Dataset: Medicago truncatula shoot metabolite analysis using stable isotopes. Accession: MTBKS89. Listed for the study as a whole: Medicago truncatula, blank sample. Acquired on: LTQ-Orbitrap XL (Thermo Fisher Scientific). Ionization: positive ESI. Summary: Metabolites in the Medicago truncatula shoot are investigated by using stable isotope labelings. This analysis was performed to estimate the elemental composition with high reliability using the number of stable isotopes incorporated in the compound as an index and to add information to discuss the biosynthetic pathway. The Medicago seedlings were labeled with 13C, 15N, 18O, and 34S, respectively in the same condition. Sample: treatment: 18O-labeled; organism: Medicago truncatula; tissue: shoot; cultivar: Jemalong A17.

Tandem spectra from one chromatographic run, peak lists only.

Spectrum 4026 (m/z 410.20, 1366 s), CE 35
Top (above 50% of base peak)	392.42, 393.18
High (20-50%)	127.12, 321.16, 378.18, 400.56
Mid (5-20%)	249.21, 350.27, 366.27, 374.82

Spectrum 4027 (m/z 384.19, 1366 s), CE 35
Top (above 50% of base peak)	348.95, 366.93
High (20-50%)	231.04, 331.08
Mid (5-20%)	248.94, 348.24, 366.26
Low (below 5%)	127.06, 213.03, 330.37

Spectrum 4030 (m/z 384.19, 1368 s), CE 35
Top (above 50% of base peak)	348.95, 366.90
High (20-50%)	231.03, 330.95
Mid (5-20%)	248.98, 348.28
Low (below 5%)	213.07, 365.21

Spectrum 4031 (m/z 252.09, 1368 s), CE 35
Top (above 50% of base peak)	206.13, 234.04

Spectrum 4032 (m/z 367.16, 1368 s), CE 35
Top (above 50% of base peak)	231.06, 348.87
High (20-50%)	331.00
Mid (5-20%)	127.07, 249.20, 310.37, 335.20
Low (below 5%)	213.04, 227.09, 284.33

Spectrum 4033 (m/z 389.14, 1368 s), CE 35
Top (above 50% of base peak)	345.29
Mid (5-20%)	303.28

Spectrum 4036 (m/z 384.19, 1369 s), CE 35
Top (above 50% of base peak)	348.86, 366.90
High (20-50%)	231.08, 330.95
Low (below 5%)	249.09

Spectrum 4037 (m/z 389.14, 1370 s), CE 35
Top (above 50% of base peak)	345.24
Mid (5-20%)	303.21
Low (below 5%)	327.27

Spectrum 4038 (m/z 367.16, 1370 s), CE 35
Top (above 50% of base peak)	231.07, 348.82
High (20-50%)	331.10
Mid (5-20%)	127.05, 249.06
Low (below 5%)	213.03, 226.93, 313.18, 330.40, 335.30

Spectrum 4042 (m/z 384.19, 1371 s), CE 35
Top (above 50% of base peak)	348.90, 366.90
High (20-50%)	231.12
Mid (5-20%)	330.93, 348.21
Low (below 5%)	249.04, 367.98

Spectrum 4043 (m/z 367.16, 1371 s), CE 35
Top (above 50% of base peak)	231.04, 348.89
High (20-50%)	330.97
Mid (5-20%)	126.99, 249.15, 348.21
Low (below 5%)	213.11, 226.97, 313.14, 335.17

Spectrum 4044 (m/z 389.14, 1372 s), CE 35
Top (above 50% of base peak)	345.29
Mid (5-20%)	303.36
Low (below 5%)	327.35

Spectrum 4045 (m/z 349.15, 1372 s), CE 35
Top (above 50% of base peak)	231.07, 330.93
Mid (5-20%)	127.02, 313.26
Low (below 5%)	193.25

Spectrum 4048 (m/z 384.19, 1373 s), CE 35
Top (above 50% of base peak)	348.92, 366.90
High (20-50%)	231.03, 330.99
Mid (5-20%)	348.32
Low (below 5%)	249.09

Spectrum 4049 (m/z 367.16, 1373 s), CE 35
Top (above 50% of base peak)	231.11, 348.93
High (20-50%)	330.97
Mid (5-20%)	126.98, 248.95, 348.30
Low (below 5%)	213.13, 313.24, 335.18

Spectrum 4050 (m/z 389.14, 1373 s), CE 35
Top (above 50% of base peak)	345.23
Mid (5-20%)	303.22
Low (below 5%)	327.33

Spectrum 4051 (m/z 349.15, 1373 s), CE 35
Top (above 50% of base peak)	231.04, 330.95
Mid (5-20%)	127.02, 313.18
Low (below 5%)	193.16

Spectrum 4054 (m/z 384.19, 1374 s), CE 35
Top (above 50% of base peak)	348.98, 366.93
High (20-50%)	231.09, 330.93
Mid (5-20%)	348.35
Low (below 5%)	249.08, 365.36

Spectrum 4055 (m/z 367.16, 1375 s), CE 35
Top (above 50% of base peak)	231.07, 348.91
High (20-50%)	331.01
Mid (5-20%)	126.97, 248.99, 348.13
Low (below 5%)	213.16, 226.93, 313.11, 335.19

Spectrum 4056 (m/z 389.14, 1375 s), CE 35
Top (above 50% of base peak)	345.23
Mid (5-20%)	303.36
Low (below 5%)	327.27

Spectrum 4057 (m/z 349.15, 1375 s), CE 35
Top (above 50% of base peak)	231.06, 330.97
Mid (5-20%)	127.09, 313.10

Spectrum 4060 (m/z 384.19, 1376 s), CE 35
Top (above 50% of base peak)	348.89, 366.95
High (20-50%)	231.09
Mid (5-20%)	330.96
Low (below 5%)	248.96, 348.19, 367.97

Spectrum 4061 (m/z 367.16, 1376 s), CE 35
Top (above 50% of base peak)	231.07, 348.95
High (20-50%)	330.97
Mid (5-20%)	127.05, 249.03, 335.21, 348.33
Low (below 5%)	213.15, 227.04, 313.18

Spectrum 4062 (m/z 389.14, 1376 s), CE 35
Top (above 50% of base peak)	345.25
Mid (5-20%)	303.32
Low (below 5%)	327.32

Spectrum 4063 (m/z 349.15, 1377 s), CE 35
Top (above 50% of base peak)	231.07, 330.96
Mid (5-20%)	127.08, 313.20

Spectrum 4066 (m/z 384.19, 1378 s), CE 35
Top (above 50% of base peak)	348.82, 366.92
High (20-50%)	231.05
Mid (5-20%)	330.98
Low (below 5%)	248.98, 330.32, 365.27

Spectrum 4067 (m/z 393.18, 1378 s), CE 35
Top (above 50% of base peak)	145.01, 375.04
Mid (5-20%)	127.12, 357.08, 373.15
Low (below 5%)	213.12, 231.06, 249.05, 339.13, 348.25

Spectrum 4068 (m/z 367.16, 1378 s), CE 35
Top (above 50% of base peak)	231.10, 348.87
High (20-50%)	330.97
Mid (5-20%)	127.07, 249.11, 335.15
Low (below 5%)	153.15, 213.09, 227.11, 313.09

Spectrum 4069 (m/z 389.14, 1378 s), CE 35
Top (above 50% of base peak)	345.25
Mid (5-20%)	303.26
Low (below 5%)	327.23

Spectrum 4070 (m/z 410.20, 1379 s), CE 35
Top (above 50% of base peak)	392.95
Mid (5-20%)	375.14
Low (below 5%)	145.07, 357.07

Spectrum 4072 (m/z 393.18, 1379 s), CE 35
Top (above 50% of base peak)	145.08, 375.10
High (20-50%)	127.13, 357.11
Mid (5-20%)	230.95, 249.00
Low (below 5%)	213.16, 331.09, 339.07, 347.32

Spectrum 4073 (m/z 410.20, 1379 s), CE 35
Top (above 50% of base peak)	392.97
Mid (5-20%)	375.14
Low (below 5%)	145.13, 357.03

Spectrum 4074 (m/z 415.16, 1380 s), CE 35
Top (above 50% of base peak)	371.24
Mid (5-20%)	329.25

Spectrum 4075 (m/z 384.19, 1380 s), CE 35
Top (above 50% of base peak)	348.88, 366.90
High (20-50%)	231.07, 330.98
Mid (5-20%)	248.99
Low (below 5%)	127.07, 213.15

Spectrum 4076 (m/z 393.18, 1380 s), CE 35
Top (above 50% of base peak)	375.05
High (20-50%)	144.98
Mid (5-20%)	127.04, 357.18
Low (below 5%)	249.03, 349.32, 373.21, 376.15

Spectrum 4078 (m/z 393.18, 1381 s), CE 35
Top (above 50% of base peak)	145.01, 375.11
High (20-50%)	127.09, 357.08
Mid (5-20%)	231.10, 248.94
Low (below 5%)	187.14, 213.16, 331.23, 339.12

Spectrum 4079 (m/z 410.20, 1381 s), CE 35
Top (above 50% of base peak)	393.03
Mid (5-20%)	375.08, 392.43
Low (below 5%)	145.07, 357.27

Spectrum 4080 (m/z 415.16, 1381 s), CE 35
Top (above 50% of base peak)	371.26
Mid (5-20%)	329.33

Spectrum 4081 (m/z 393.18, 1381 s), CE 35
Top (above 50% of base peak)	375.03
High (20-50%)	144.99
Mid (5-20%)	126.95, 357.06
Low (below 5%)	231.04, 249.11

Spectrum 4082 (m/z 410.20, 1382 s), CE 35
Top (above 50% of base peak)	394.06
High (20-50%)	393.40
Mid (5-20%)	367.25, 376.13, 391.35
Low (below 5%)	146.06, 323.13, 358.04, 394.87

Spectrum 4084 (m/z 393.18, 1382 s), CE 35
Top (above 50% of base peak)	145.01, 375.10
High (20-50%)	126.97, 357.15
Mid (5-20%)	231.12, 249.08, 374.40
Low (below 5%)	213.18, 331.18, 339.12

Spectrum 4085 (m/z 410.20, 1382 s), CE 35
Top (above 50% of base peak)	392.99
Mid (5-20%)	375.06
Low (below 5%)	145.08

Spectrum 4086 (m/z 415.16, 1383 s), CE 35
Top (above 50% of base peak)	371.32
Mid (5-20%)	329.30

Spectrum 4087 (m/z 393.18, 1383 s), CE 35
Top (above 50% of base peak)	375.05
High (20-50%)	144.94
Mid (5-20%)	127.04, 357.06
Low (below 5%)	248.98, 376.06

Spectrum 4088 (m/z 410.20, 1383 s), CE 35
Top (above 50% of base peak)	394.06
High (20-50%)	393.28
Mid (5-20%)	367.26, 376.13
Low (below 5%)	145.11, 379.30, 387.03, 391.13

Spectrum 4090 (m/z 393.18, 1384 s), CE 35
Top (above 50% of base peak)	145.00, 374.99
High (20-50%)	127.05, 357.16
Mid (5-20%)	231.00, 248.95
Low (below 5%)	187.04, 213.07, 331.22, 339.26

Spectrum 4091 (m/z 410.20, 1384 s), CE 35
Top (above 50% of base peak)	392.94
Mid (5-20%)	375.16
Low (below 5%)	145.03, 357.16

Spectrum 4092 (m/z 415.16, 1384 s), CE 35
Top (above 50% of base peak)	371.22
Mid (5-20%)	329.31

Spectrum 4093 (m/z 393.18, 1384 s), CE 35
Top (above 50% of base peak)	374.95
High (20-50%)	145.11
Mid (5-20%)	127.12, 357.23
Low (below 5%)	231.05, 249.00, 339.25, 373.34

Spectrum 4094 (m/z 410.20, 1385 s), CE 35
Top (above 50% of base peak)	393.77
Mid (5-20%)	376.05
Low (below 5%)	249.30, 358.00, 367.22, 379.14, 391.30, 392.79, 394.90, 401.47

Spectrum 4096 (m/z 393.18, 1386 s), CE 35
Top (above 50% of base peak)	145.03, 375.06
High (20-50%)	126.98, 357.05
Mid (5-20%)	248.98
Low (below 5%)	148.98, 213.11, 231.00, 331.16, 339.18

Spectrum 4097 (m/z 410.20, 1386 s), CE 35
Top (above 50% of base peak)	393.00
Mid (5-20%)	375.08
Low (below 5%)	145.02

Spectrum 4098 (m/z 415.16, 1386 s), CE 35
Top (above 50% of base peak)	371.20
Mid (5-20%)	329.31

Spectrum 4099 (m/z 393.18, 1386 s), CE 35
Top (above 50% of base peak)	376.14
High (20-50%)	144.98, 145.93, 358.20, 362.34, 375.20, 384.76
Mid (5-20%)	281.19, 361.39, 377.62

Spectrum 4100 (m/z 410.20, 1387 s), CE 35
Top (above 50% of base peak)	394.05
High (20-50%)	393.35
Mid (5-20%)	367.25, 376.16, 379.21, 391.27
Low (below 5%)	350.86, 375.31, 392.60, 401.27

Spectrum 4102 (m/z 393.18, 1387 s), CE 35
Top (above 50% of base peak)	145.02, 374.99
High (20-50%)	127.06, 357.10
Mid (5-20%)	149.02, 231.17, 248.99
Low (below 5%)	213.15, 339.22, 356.50

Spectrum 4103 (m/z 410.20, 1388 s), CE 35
Top (above 50% of base peak)	392.96
Mid (5-20%)	375.16
Low (below 5%)	145.08

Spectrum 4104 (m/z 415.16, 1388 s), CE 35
Top (above 50% of base peak)	371.23
Mid (5-20%)	329.23

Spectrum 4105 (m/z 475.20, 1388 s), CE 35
Top (above 50% of base peak)	227.18
High (20-50%)	207.17
Mid (5-20%)	225.18, 389.23, 431.23
Low (below 5%)	139.08, 165.16, 209.23, 457.14

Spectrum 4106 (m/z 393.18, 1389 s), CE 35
Top (above 50% of base peak)	375.99, 377.95
High (20-50%)	144.97, 145.93, 361.99
Mid (5-20%)	127.01, 281.23, 358.05, 362.60, 384.68

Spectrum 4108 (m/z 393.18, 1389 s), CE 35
Top (above 50% of base peak)	145.07, 374.99
High (20-50%)	127.11, 357.06
Mid (5-20%)	149.02, 231.14, 339.20
Low (below 5%)	150.08, 248.98, 279.00

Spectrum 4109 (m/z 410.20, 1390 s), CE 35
Top (above 50% of base peak)	392.95
Low (below 5%)	145.07, 375.12

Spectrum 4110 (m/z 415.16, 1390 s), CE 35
Top (above 50% of base peak)	371.28
Mid (5-20%)	329.33

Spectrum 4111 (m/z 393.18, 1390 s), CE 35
Top (above 50% of base peak)	376.24, 377.58
High (20-50%)	145.01, 146.13, 361.50, 362.22, 375.55, 378.27, 385.53
Mid (5-20%)	384.56

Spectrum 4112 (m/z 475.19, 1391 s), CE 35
Top (above 50% of base peak)	227.22
High (20-50%)	207.16
Mid (5-20%)	225.17, 389.20, 431.35, 457.22
Low (below 5%)	165.13, 209.13, 226.30, 430.55

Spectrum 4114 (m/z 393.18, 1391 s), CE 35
Top (above 50% of base peak)	144.99, 375.01
High (20-50%)	127.05, 357.05
Mid (5-20%)	231.11, 339.08
Low (below 5%)	149.03, 187.16, 249.11

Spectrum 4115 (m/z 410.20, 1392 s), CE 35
Top (above 50% of base peak)	392.93
Low (below 5%)	375.07

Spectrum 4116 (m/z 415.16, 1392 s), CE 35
Top (above 50% of base peak)	371.31
Mid (5-20%)	329.38

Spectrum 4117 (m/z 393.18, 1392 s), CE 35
Top (above 50% of base peak)	375.04
High (20-50%)	145.08, 357.05
Mid (5-20%)	127.12, 361.24, 377.36
Low (below 5%)	187.04, 231.11, 339.14, 375.98

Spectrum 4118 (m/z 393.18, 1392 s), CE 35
Top (above 50% of base peak)	145.01, 377.19
High (20-50%)	127.07, 359.19, 375.02
Mid (5-20%)	147.07, 341.09, 357.10, 376.45, 379.24

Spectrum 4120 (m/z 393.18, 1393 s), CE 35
Top (above 50% of base peak)	145.02, 374.98
High (20-50%)	127.01, 357.13
Mid (5-20%)	231.11, 339.16
Low (below 5%)	187.12, 249.09

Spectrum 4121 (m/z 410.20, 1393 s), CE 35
Top (above 50% of base peak)	393.02
Mid (5-20%)	392.38
Low (below 5%)	375.02

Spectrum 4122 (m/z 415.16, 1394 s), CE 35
Top (above 50% of base peak)	371.24
Mid (5-20%)	329.21
Low (below 5%)	227.07

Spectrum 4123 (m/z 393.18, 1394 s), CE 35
Top (above 50% of base peak)	144.95, 375.06
High (20-50%)	357.05
Mid (5-20%)	127.11, 376.01
Low (below 5%)	231.15, 311.31, 339.09, 361.40, 384.53

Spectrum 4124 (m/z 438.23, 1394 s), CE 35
Top (above 50% of base peak)	145.00, 392.93
High (20-50%)	357.07, 374.95
Mid (5-20%)	127.03, 339.13
Low (below 5%)	187.10, 231.13, 394.29

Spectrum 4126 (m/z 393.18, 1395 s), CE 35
Top (above 50% of base peak)	144.97, 375.00
High (20-50%)	127.04, 357.01
Mid (5-20%)	230.97, 339.10
Low (below 5%)	187.12, 249.09

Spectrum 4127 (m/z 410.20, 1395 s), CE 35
Top (above 50% of base peak)	393.01
Low (below 5%)	374.98

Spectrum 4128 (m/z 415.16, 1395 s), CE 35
Top (above 50% of base peak)	371.26
Mid (5-20%)	329.24
Low (below 5%)	227.12

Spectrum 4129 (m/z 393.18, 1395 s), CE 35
Top (above 50% of base peak)	144.96, 375.01
High (20-50%)	357.05
Mid (5-20%)	127.01, 338.99
Low (below 5%)	187.14, 231.11, 376.08

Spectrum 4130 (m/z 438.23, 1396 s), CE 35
Top (above 50% of base peak)	392.92
High (20-50%)	144.98, 357.09, 375.06
Mid (5-20%)	339.09
Low (below 5%)	127.08, 231.22, 249.06, 394.16

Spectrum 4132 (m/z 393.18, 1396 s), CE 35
Top (above 50% of base peak)	144.99, 375.00
High (20-50%)	127.12, 356.98
Mid (5-20%)	231.03, 339.15
Low (below 5%)	187.16, 249.02

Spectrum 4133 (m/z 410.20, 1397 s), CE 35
Top (above 50% of base peak)	392.91
Low (below 5%)	145.12, 374.92

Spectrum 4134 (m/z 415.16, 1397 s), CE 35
Top (above 50% of base peak)	371.25
Mid (5-20%)	329.34

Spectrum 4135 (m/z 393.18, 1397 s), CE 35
Top (above 50% of base peak)	145.00, 375.03
High (20-50%)	357.07
Mid (5-20%)	127.05, 339.19, 374.42
Low (below 5%)	231.11, 249.12, 311.30, 376.05

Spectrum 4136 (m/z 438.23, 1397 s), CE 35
Top (above 50% of base peak)	145.01, 392.91
High (20-50%)	357.08, 374.99
Low (below 5%)	126.98, 187.15, 231.10, 339.22, 394.18, 420.10

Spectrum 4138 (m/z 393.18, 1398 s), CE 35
Top (above 50% of base peak)	144.98, 374.93
High (20-50%)	126.99, 356.97
Mid (5-20%)	231.06, 339.12
Low (below 5%)	187.13, 248.88

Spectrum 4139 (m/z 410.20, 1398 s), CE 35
Top (above 50% of base peak)	392.98
Low (below 5%)	375.15

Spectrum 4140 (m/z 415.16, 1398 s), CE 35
Top (above 50% of base peak)	371.26
Mid (5-20%)	329.25
Low (below 5%)	227.16

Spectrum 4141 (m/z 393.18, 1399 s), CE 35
Top (above 50% of base peak)	375.04
High (20-50%)	144.96, 357.13
Mid (5-20%)	127.06, 273.25, 311.28, 373.36, 376.13, 377.23
Low (below 5%)	339.19

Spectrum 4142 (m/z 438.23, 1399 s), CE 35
Top (above 50% of base peak)	145.07, 392.89
High (20-50%)	357.06, 375.16
Mid (5-20%)	127.03, 339.08, 394.14, 403.01, 420.13
Low (below 5%)	374.51

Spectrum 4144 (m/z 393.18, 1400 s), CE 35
Top (above 50% of base peak)	145.00, 375.03
High (20-50%)	127.07, 357.02
Mid (5-20%)	231.11, 339.15
Low (below 5%)	149.02, 187.04, 249.08

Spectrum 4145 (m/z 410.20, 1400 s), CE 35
Top (above 50% of base peak)	392.97
Low (below 5%)	145.09

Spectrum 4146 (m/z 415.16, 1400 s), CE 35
Top (above 50% of base peak)	371.25
Mid (5-20%)	329.27
Low (below 5%)	227.17

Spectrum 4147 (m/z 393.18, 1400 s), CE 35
Top (above 50% of base peak)	273.27, 376.03
High (20-50%)	145.00, 146.00, 380.19
Mid (5-20%)	281.23, 307.94, 348.06, 358.21, 384.92

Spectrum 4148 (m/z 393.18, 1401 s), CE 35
Top (above 50% of base peak)	144.99, 376.59, 377.23
High (20-50%)	359.15, 375.14
Mid (5-20%)	127.02, 274.21, 341.20, 356.99, 378.43

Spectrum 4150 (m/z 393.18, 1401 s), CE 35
Top (above 50% of base peak)	145.01, 374.89
High (20-50%)	127.05, 357.00
Mid (5-20%)	149.03, 231.15, 339.30
Low (below 5%)	187.06, 249.16, 279.00

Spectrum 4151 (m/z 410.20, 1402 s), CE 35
Top (above 50% of base peak)	392.95
Mid (5-20%)	392.28, 394.14
Low (below 5%)	375.09

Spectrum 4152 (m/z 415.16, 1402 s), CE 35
Top (above 50% of base peak)	371.27
Mid (5-20%)	329.33
Low (below 5%)	227.20

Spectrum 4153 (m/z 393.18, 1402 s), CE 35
Top (above 50% of base peak)	273.14, 376.00
High (20-50%)	145.02, 146.11, 358.09, 377.93, 380.14, 384.51
Mid (5-20%)	281.22, 348.98

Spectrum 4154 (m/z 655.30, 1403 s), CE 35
Top (above 50% of base peak)	623.32, 637.18
Mid (5-20%)	351.27, 500.35, 622.67, 635.43
Low (below 5%)	319.21, 520.23, 579.39, 605.10

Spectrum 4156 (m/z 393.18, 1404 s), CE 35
Top (above 50% of base peak)	145.04, 374.96
High (20-50%)	127.06, 149.03, 357.04
Mid (5-20%)	150.05, 231.09, 279.05, 339.16, 372.08

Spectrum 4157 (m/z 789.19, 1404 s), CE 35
Top (above 50% of base peak)	257.13
High (20-50%)	357.08, 433.13
Mid (5-20%)	255.20, 264.15
Low (below 5%)	258.08, 303.15, 339.15, 355.10, 435.25

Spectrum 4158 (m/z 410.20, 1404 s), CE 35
Top (above 50% of base peak)	392.89
Mid (5-20%)	394.09
Low (below 5%)	145.01, 374.85, 378.05, 394.90, 400.33

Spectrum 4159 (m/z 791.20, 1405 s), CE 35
Top (above 50% of base peak)	257.13
Mid (5-20%)	255.13, 258.11, 259.19, 264.16, 357.07, 359.11, 433.13, 435.23
Low (below 5%)	434.15

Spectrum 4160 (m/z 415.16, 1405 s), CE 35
Top (above 50% of base peak)	371.28
Mid (5-20%)	329.30, 397.22

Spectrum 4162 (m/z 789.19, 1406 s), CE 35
Top (above 50% of base peak)	257.17
High (20-50%)	255.15, 433.17
Mid (5-20%)	258.19, 355.17, 357.10
Low (below 5%)	264.25, 358.11, 431.18, 434.21

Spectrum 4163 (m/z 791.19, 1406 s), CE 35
Top (above 50% of base peak)	257.17
Mid (5-20%)	255.20, 258.24, 259.22, 264.06, 357.18, 359.23, 433.11, 435.10
Low (below 5%)	434.20

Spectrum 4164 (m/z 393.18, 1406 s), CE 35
Top (above 50% of base peak)	145.00, 375.28
High (20-50%)	127.09, 149.01, 357.07, 374.63, 384.15
Mid (5-20%)	150.09, 279.98, 349.22

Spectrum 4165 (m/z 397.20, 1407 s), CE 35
Top (above 50% of base peak)	149.09, 231.06, 376.88, 379.21
High (20-50%)	121.15, 248.88, 378.39
Mid (5-20%)	167.10, 233.05, 365.25

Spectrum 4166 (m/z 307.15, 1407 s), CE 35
Top (above 50% of base peak)	289.05
High (20-50%)	166.09, 184.05
Mid (5-20%)	154.07, 172.05

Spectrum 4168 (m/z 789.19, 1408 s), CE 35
Top (above 50% of base peak)	257.18
High (20-50%)	255.15, 433.13
Mid (5-20%)	256.33, 258.19, 264.17, 355.19, 357.02, 431.14
Low (below 5%)	434.19

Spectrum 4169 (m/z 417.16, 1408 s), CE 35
Top (above 50% of base peak)	397.17
High (20-50%)	149.11, 167.13, 169.14, 233.21, 257.20, 373.35, 399.30
Mid (5-20%)	213.11, 215.19

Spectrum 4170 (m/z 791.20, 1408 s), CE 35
Top (above 50% of base peak)	257.17
Mid (5-20%)	255.16, 258.18, 259.13, 264.16, 357.14, 359.20, 433.14, 434.15, 435.15

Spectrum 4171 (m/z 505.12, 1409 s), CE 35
Top (above 50% of base peak)	257.15
Low (below 5%)	255.18

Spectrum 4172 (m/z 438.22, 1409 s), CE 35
Top (above 50% of base peak)	248.95
High (20-50%)	383.17, 401.16, 403.35
Mid (5-20%)	135.09, 155.16, 231.05, 402.75, 420.22, 420.93

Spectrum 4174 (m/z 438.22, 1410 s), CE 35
Top (above 50% of base peak)	249.06
High (20-50%)	401.11, 403.29
Mid (5-20%)	155.17, 231.02, 248.45, 383.16, 402.39, 418.19, 420.18

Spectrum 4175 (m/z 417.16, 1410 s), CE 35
Top (above 50% of base peak)	397.24
High (20-50%)	149.07, 167.13, 169.12, 233.18, 257.26, 373.30, 399.21
Mid (5-20%)	215.16, 231.11

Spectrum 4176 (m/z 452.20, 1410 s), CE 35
Top (above 50% of base peak)	416.99, 434.84
Mid (5-20%)	399.00, 433.58, 434.19
Low (below 5%)	381.11, 397.08, 415.16, 416.16, 443.08
